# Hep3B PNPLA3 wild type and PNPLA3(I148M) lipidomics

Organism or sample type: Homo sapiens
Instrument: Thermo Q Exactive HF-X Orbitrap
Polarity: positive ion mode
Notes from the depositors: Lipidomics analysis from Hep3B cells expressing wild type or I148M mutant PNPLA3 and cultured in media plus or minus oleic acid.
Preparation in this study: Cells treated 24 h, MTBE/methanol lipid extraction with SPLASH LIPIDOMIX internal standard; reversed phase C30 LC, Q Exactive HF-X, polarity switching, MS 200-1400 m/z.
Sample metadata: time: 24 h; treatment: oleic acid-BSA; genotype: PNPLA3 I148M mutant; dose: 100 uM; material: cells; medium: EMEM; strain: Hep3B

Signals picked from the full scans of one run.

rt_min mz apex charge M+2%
21.88 1937.779 1.5e6 - -
21.88 850.785 9.2e5 - -
21.88 1312.189 8.7e5 - -
21.88 644.494 8.0e5 - -
21.88 210.424 7.8e5 - -
21.88 665.624 7.6e5 - -
21.90 751.636 3.6e6 1 -
21.90 526.431 1.7e6 - -
21.90 1476.332 1.1e6 - -
21.90 420.318 1.0e6 - -
21.90 468.389 5.8e5 - -
21.90 890.853 5.3e5 - -
21.91 1008.896 2.9e6 1 -
21.91 1411.296 1.6e6 1 63
21.91 1613.507 1.2e6 - -
21.91 556.442 9.3e5 - -
21.91 290.269 7.7e5 - -
21.91 688.520 7.2e5 - -
21.91 424.363 5.9e5 - -
21.91 231.093 5.2e5 - -
21.93 1042.935 6.9e6 1 31
21.93 1007.840 5.9e6 1 30
21.93 603.534 5.7e6 1 -
21.93 658.509 1.6e6 - -
21.93 1027.938 1.6e6 - -
21.93 246.723 1.4e6 - -
21.93 969.886 1.4e6 1 -
21.93 1026.941 1.1e6 - -
21.93 246.730 1.1e6 - -
21.93 438.379 8.9e5 - -
21.93 714.656 5.9e5 - -
21.94 1955.788 6.1e6 1 108
21.94 1028.960 2.8e6 1 -
21.94 996.041 2.7e6 - -
21.94 977.904 2.7e6 - -
21.94 214.470 2.0e6 - -
21.94 997.058 1.9e6 - -
21.94 978.896 1.8e6 - -
21.94 1652.526 1.6e6 - -
21.94 659.598 1.5e6 - -
21.94 246.974 7.9e5 - -
21.94 703.540 7.7e5 - -
21.94 246.981 7.1e5 - -
21.94 302.792 7.0e5 - -
21.94 240.226 6.9e5 - -
21.94 686.655 6.2e5 - -
21.96 1929.772 7.6e6 1 96
21.96 952.242 1.6e6 - -
21.96 214.473 1.5e6 - -
21.96 970.681 1.2e6 - -
21.96 1349.272 1.1e6 - -
21.96 1625.511 1.0e6 1 63
21.96 1614.514 7.8e5 - -
21.96 240.470 6.0e5 - -
21.97 981.823 5.1e6 1 19
21.97 1903.754 4.6e6 1 95
21.97 577.518 4.5e6 1 -
21.97 961.990 2.0e6 - -
21.97 658.596 1.5e6 - -
21.97 240.219 1.0e6 - -
21.97 637.624 9.0e5 - -
21.97 605.548 8.9e5 - -
21.97 397.383 8.8e5 - -
21.97 204.098 8.5e5 - -
21.97 961.717 7.3e5 3 -
21.97 674.619 6.6e5 - -
21.97 1004.945 6.3e5 - -
21.99 661.612 6.1e6 1 14
21.99 1335.265 2.0e6 1 -
21.99 371.368 1.9e6 - -
21.99 719.649 1.2e6 - -
21.99 633.581 1.1e6 1 -
21.99 713.655 9.8e5 - -
22.00 1321.249 3.0e6 1 72
22.00 1296.236 2.1e6 1 -
22.00 1311.258 1.4e6 - -
22.00 551.503 1.2e6 - -
22.00 1600.501 8.0e5 1 -
22.02 1877.742 1.4e6 1 100
22.02 1017.879 6.7e5 1 -
22.02 1028.916 5.7e5 - -
22.02 999.914 5.4e5 - -
22.03 657.593 2.9e6 - -
22.03 777.652 1.1e6 1 -
22.03 681.595 6.5e5 - -
22.03 1438.317 6.5e5 - -
22.03 383.331 5.4e5 - -
22.05 990.905 3.1e6 1 37
22.05 668.617 1.9e6 - -
22.05 352.246 8.6e5 - -
22.05 1715.557 7.5e5 1 -
22.05 824.770 6.5e5 - -
22.05 1689.541 6.3e5 1 98
22.05 1079.945 5.9e5 - -
22.06 902.817 5.3e6 1 -
22.06 798.712 5.3e6 1 25
22.06 876.801 4.4e6 1 -
22.06 955.808 2.3e6 1 27
22.06 850.785 1.8e6 1 -
22.06 874.785 1.6e6 1 -
22.06 930.848 1.3e6 1 -
22.06 905.834 1.3e6 1 -
22.06 848.770 1.3e6 1 -
22.06 935.772 7.6e5 - -
22.06 1027.911 7.6e5 - -
22.06 672.525 7.2e5 - -
22.06 1851.724 6.7e5 1 -
22.08 1038.940 3.9e6 1 -
22.08 607.566 1.4e6 1 -
22.08 537.535 9.2e5 - -
22.08 926.578 6.2e5 1 -
22.08 734.680 6.1e5 - -
22.08 943.294 6.0e5 - -
22.08 575.503 5.2e5 - -
22.09 913.819 4.7e6 1 22
22.09 635.597 2.2e6 1 -
22.09 929.792 1.2e6 1 -
22.09 579.534 8.1e5 - -
22.09 760.694 6.6e5 - -
22.10 743.678 7.2e5 - -
22.10 549.487 6.6e5 - -
22.10 246.243 5.3e5 - -
22.12 1005.885 1.8e6 1 -
22.12 639.582 8.2e5 - -
22.12 1056.951 8.0e5 1 -
22.12 1021.855 6.6e5 1 -
22.13 1295.234 1.8e6 1 47
22.13 1027.939 1.3e6 1 -
22.13 760.584 1.1e6 - -
22.15 979.866 1.9e6 1 38
22.15 996.843 5.6e5 - -
22.16 1361.282 8.4e5 1 -
22.16 1030.936 8.2e5 1 -
22.19 953.850 9.2e5 1 -
22.21 1090.974 2.8e6 1 32
22.21 1024.926 6.5e5 1 -
22.22 675.627 6.7e5 1 -
22.22 998.910 6.3e5 - -
22.24 918.884 1.9e6 1 23
22.25 1380.247 3.5e6 1 56
22.25 1047.983 3.4e6 1 48
22.25 1349.281 2.8e6 1 44
22.25 1358.271 2.7e6 1 54
22.25 243.211 2.1e6 - -
22.25 257.226 2.0e6 1 -
22.25 723.678 1.8e6 1 -
22.25 215.179 1.6e6 - -
22.25 287.273 1.6e6 - -
22.25 259.242 1.3e6 - -
22.25 752.691 1.2e6 1 -
22.25 233.226 1.1e6 - -
22.25 679.636 1.1e6 1 -
22.25 273.185 1.0e6 - -
22.25 247.242 9.4e5 - -
22.25 273.258 9.0e5 - -
22.25 229.195 8.0e5 - -
22.25 201.164 7.9e5 - -
22.25 203.179 6.8e5 - -
22.25 509.475 6.6e5 - -
22.25 217.195 6.2e5 - -
22.25 219.210 6.1e5 - -
22.25 261.258 5.6e5 - -
22.27 745.656 7.6e6 1 13
22.27 725.687 2.0e6 - -
22.27 391.284 1.3e6 1 -
22.27 367.286 8.5e5 - -
22.27 371.434 7.7e5 - -
22.27 1396.227 6.4e5 1 -
22.27 1028.914 6.1e5 - -
22.27 313.289 5.3e5 - -
22.29 1401.310 1.5e6 1 107
22.29 722.681 1.5e6 - -
22.29 619.602 1.2e6 1 -
22.29 313.143 1.2e6 - -
22.29 256.263 9.2e5 - -
22.29 285.242 7.9e5 - -
22.29 1062.940 7.4e5 1 -
22.30 892.868 3.7e6 1 27
22.30 1693.573 1.8e6 1 66
22.30 537.507 6.1e5 - -
22.31 922.879 5.5e6 1 23
22.31 1070.967 4.3e6 1 24
22.31 715.660 3.5e6 1 19
22.31 1064.957 3.3e6 1 35
22.31 1035.872 3.2e6 1 35
22.31 748.696 2.9e6 1 16
22.31 704.630 1.7e6 - -
22.31 1056.989 1.1e6 1 -
22.31 1036.928 8.9e5 1 -
22.31 1005.558 7.7e5 - -
22.31 1024.458 7.2e5 - -
22.31 1667.558 6.9e5 1 -
22.33 1040.956 3.7e6 - -
22.33 1039.944 2.1e6 - -
22.33 1986.840 1.2e6 1 -
22.33 1027.911 1.0e6 - -
22.33 593.588 9.3e5 1 -
22.33 214.470 8.5e5 - -
22.33 605.548 6.1e5 - -
22.34 866.852 1.7e6 1 -
22.34 996.889 6.9e5 - -
22.34 578.522 6.3e5 - -
22.34 786.600 5.6e5 - -
22.36 700.607 1.3e6 - -
22.36 584.473 1.0e6 - -
22.36 565.566 9.1e5 - -
22.36 452.394 7.3e5 - -
22.37 383.367 2.1e6 1 -
22.37 1427.329 1.9e6 1 54
22.37 1363.295 1.2e6 1 74
22.37 779.668 5.9e5 - -
22.37 780.672 5.4e5 - -
22.39 257.226 9.6e5 - -
22.39 215.179 7.5e5 - -
22.39 1616.529 6.4e5 - -
22.39 229.195 5.6e5 - -
22.40 670.650 4.9e6 1 15
22.40 1306.238 3.2e6 1 55
22.40 1328.219 2.6e6 1 59
22.40 800.728 1.4e6 - -
22.40 1980.839 1.3e6 1 101
22.40 732.549 6.5e5 - -
22.42 1641.545 1.5e6 1 57
22.42 1005.857 7.8e5 1 -
22.42 979.897 7.8e5 - -
22.42 727.671 5.6e5 - -
22.43 689.644 4.2e6 1 13
22.43 1044.952 4.2e6 1 25
22.43 1009.856 3.6e6 1 33
22.43 1012.925 3.0e6 1 -
22.43 603.534 2.3e6 1 -
22.43 1959.819 1.0e6 1 79
22.43 980.889 7.9e5 - -
22.43 247.227 5.3e5 - -
22.45 1933.806 1.1e6 1 -
22.45 1031.972 8.9e5 - -
22.45 998.082 6.9e5 - -
22.45 1092.989 6.6e5 1 -
22.46 577.519 2.4e6 1 -
22.46 1907.789 1.1e6 1 84
22.46 971.702 6.8e5 - -
22.46 954.239 6.7e5 - -
22.48 1018.937 4.5e6 1 29
22.48 932.900 5.2e5 - -
22.49 1028.960 4.3e6 1 35
22.49 663.629 2.1e6 1 -
22.49 384.326 1.1e6 - -
22.51 906.884 8.0e5 1 -
22.52 941.851 3.6e6 1 21
22.52 992.922 1.6e6 1 21
22.52 957.824 1.1e6 1 32
22.52 551.503 9.1e5 1 -
22.52 801.730 7.4e5 - -
22.54 826.743 1.2e6 1 19
22.57 1172.957 5.2e5 1 43
22.58 760.690 6.0e5 - -
22.63 998.893 5.7e5 1 -
22.64 1007.899 1.2e6 1 26
22.66 703.654 9.8e5 1 -
22.67 946.916 2.8e6 1 26
22.67 750.712 2.2e6 - -
22.67 1483.390 8.2e5 1 81
22.67 1000.902 6.0e5 - -
22.69 1047.929 1.4e6 1 30
22.69 1069.988 1.1e6 1 29
22.69 981.883 1.0e6 1 -
22.69 546.285 7.2e5 - -
22.69 1063.903 5.3e5 1 -
22.69 1099.000 5.3e5 1 -
22.71 647.633 1.3e6 1 13
22.71 1263.187 9.0e5 1 68
22.71 577.518 5.7e5 1 -
22.72 663.639 7.1e5 - -
22.74 920.900 4.3e6 1 24
22.74 1068.987 5.3e5 - -
22.75 950.911 4.7e6 1 22
22.75 1092.989 5.7e5 1 40
22.77 1436.310 2.3e6 1 65
22.77 1212.989 1.3e6 1 43
22.77 780.723 7.3e5 1 -
22.77 1414.333 6.1e5 1 -
22.78 751.712 1.3e6 1 -
22.78 1076.014 1.1e6 1 40
22.78 621.620 9.2e5 1 -
22.78 257.226 6.4e5 - -
22.78 760.674 6.2e5 - -
22.78 243.211 5.2e5 - -
22.80 894.884 1.8e6 1 24
22.81 1458.376 1.5e6 1 27
22.81 750.712 1.2e6 - -
22.81 1457.374 1.0e6 - -
22.81 776.728 9.1e5 1 -
22.81 1483.389 5.4e5 - -
22.87 1021.913 3.3e6 1 25
22.87 1072.984 1.4e6 1 37
22.87 1037.888 1.1e6 1 34
22.90 717.673 7.1e5 1 -
22.92 995.898 3.5e6 1 21
22.92 1046.968 1.4e6 1 29
22.92 1011.868 9.9e5 1 37
22.92 760.690 7.4e5 - -
22.93 577.519 5.9e5 1 -
22.97 369.352 5.3e6 - -
22.97 1379.329 1.3e6 1 55
22.98 969.883 1.7e6 1 19
22.98 1020.952 6.4e5 1 -
23.06 1030.974 1.2e6 1 -
23.12 1071.005 2.4e6 1 28
23.14 1004.958 1.9e6 1 28
23.18 1331.250 1.9e6 1 52
23.18 717.612 8.7e5 - -
23.18 1241.021 8.2e5 1 36
23.20 512.301 7.0e5 - -
23.22 778.744 6.6e5 - -
23.23 978.942 1.1e6 1 20
23.23 948.930 7.3e5 1 31
23.31 1044.989 3.1e6 1 31
23.36 779.739 1.4e6 1 -
23.36 1104.045 1.2e6 1 40
23.36 808.754 9.7e5 1 17
23.36 1470.395 9.0e5 1 61
23.36 757.684 9.0e5 1 -
23.36 257.226 5.7e5 - -
23.37 1492.371 2.7e6 1 61
23.37 760.675 5.6e5 - -
23.37 773.655 5.4e5 1 -
23.38 1514.436 9.7e5 1 56
23.40 1281.052 2.0e6 1 54
23.40 986.883 5.3e5 - -
23.41 1018.973 4.0e6 1 26
23.52 992.957 2.9e6 1 25
23.60 369.351 2.2e6 1 -
23.63 1099.035 5.5e5 1 33
23.74 1399.313 9.6e5 1 65
23.81 1073.021 6.5e5 1 44
24.03 369.351 7.2e6 1 5
24.03 1543.484 3.4e6 1 65
24.04 780.759 2.7e6 1 18
24.19 760.675 6.0e5 - -
24.24 234.097 1.2e6 - -
24.34 369.351 3.4e6 1 -
24.34 1491.452 1.3e6 1 50
24.34 754.743 5.2e5 1 -
24.48 760.690 6.9e5 - -
24.53 903.819 1.7e6 1 -
24.53 848.770 9.8e5 - -
24.53 874.785 8.1e5 - -
24.53 930.848 6.1e5 1 -
24.53 851.788 5.2e5 1 -
24.68 285.131 5.2e5 - -
24.82 213.110 5.4e5 - -
24.90 271.151 1.7e6 - -
24.90 211.133 7.6e5 - -
24.91 760.675 5.7e5 - -
25.00 504.041 7.7e5 1 50
25.00 1028.915 7.5e5 - -
25.02 213.087 1.7e6 - -
25.02 707.605 1.3e6 1 -
25.02 217.105 1.3e6 - -
25.02 441.297 5.9e5 1 -
25.03 226.952 4.9e6 1 -
25.03 294.939 1.3e6 - -
25.03 362.926 1.2e6 - -
25.03 430.914 1.1e6 - -
25.03 215.125 5.8e5 - -
25.03 498.901 5.6e5 - -
25.05 288.922 1.4e6 - -
25.05 242.925 9.0e5 - -
25.05 272.944 8.8e5 1 10
25.05 220.935 8.4e5 - -
25.05 265.132 5.8e5 - -
25.05 356.909 5.8e5 - -
25.05 340.932 5.2e5 - -
25.06 230.124 1.6e6 1 14
25.06 249.155 9.3e5 1 -
25.08 211.093 5.3e5 1 -
25.11 573.900 1.1e6 - -
25.11 379.014 5.2e5 - -
25.13 760.585 1.5e6 1 13
25.13 786.601 8.9e5 1 21
25.14 205.075 6.3e5 - -
25.16 246.101 2.8e6 1 -
25.18 227.070 4.0e6 1 1
25.18 316.002 7.0e5 1 -
25.18 285.217 5.5e5 1 -
25.18 550.875 5.4e5 1 -
25.30 208.039 1.8e6 1 -
25.66 760.585 1.1e6 1 -
25.66 732.553 7.8e5 1 -
